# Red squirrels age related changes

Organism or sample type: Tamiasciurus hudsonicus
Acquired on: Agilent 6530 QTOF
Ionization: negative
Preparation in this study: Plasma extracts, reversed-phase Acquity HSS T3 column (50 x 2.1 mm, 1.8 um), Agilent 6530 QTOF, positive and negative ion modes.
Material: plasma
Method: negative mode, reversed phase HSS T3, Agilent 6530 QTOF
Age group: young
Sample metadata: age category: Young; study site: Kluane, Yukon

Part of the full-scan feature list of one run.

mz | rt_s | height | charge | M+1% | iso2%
881.847 | 33 | 1.4e3 | - | - | -
917.837 | 33 | 1.3e3 | - | - | -
847.855 | 33 | 1.2e3 | - | - | -
857.842 | 33 | 1.2e3 | - | - | -
895.345 | 33 | 7.1e3 | - | - | -
827.357 | 33 | 6.9e3 | - | - | -
759.370 | 33 | 6.7e3 | - | - | -
929.341 | 33 | 6.6e3 | - | - | -
997.325 | 33 | 6.5e3 | 2 | 91 | -
963.332 | 33 | 5.8e3 | - | - | -
698.871 | 33 | 5.6e3 | - | - | -
725.375 | 33 | 5.0e3 | - | - | -
869.339 | 33 | 4.1e3 | - | - | -
835.343 | 33 | 3.5e3 | - | - | -
794.866 | 33 | 3.1e3 | - | - | -
691.381 | 33 | 3.0e3 | - | - | -
930.841 | 33 | 2.2e3 | - | - | -
538.885 | 33 | 1.9e3 | - | - | -
951.832 | 33 | 1.7e3 | - | - | -
470.898 | 33 | 1.6e3 | - | - | -
199.069 | 33 | 1.3e3 | - | - | -
332.922 | 34 | 7.2e3 | - | - | -
264.934 | 34 | 4.7e3 | - | - | -
863.828 | 34 | 3.6e3 | - | - | -
897.815 | 34 | 3.1e3 | - | - | -
128.959 | 34 | 2.1e3 | - | - | -
552.861 | 34 | 1.2e3 | - | - | -
648.854 | 34 | 7.4e3 | - | - | -
172.941 | 35 | 5.7e3 | - | - | -
300.885 | 35 | 4.8e3 | - | - | -
484.789 | 35 | 4.6e3 | - | - | -
540.749 | 35 | 7.4e3 | - | - | -
348.813 | 35 | 6.8e3 | - | - | -
530.721 | 35 | 6.7e3 | - | - | -
590.676 | 35 | 6.4e3 | - | - | -
532.717 | 35 | 5.3e3 | - | - | -
470.765 | 35 | 5.1e3 | - | - | -
304.833 | 35 | 2.4e3 | - | - | -
404.774 | 36 | 7.2e3 | - | - | -
462.734 | 36 | 6.8e3 | - | - | -
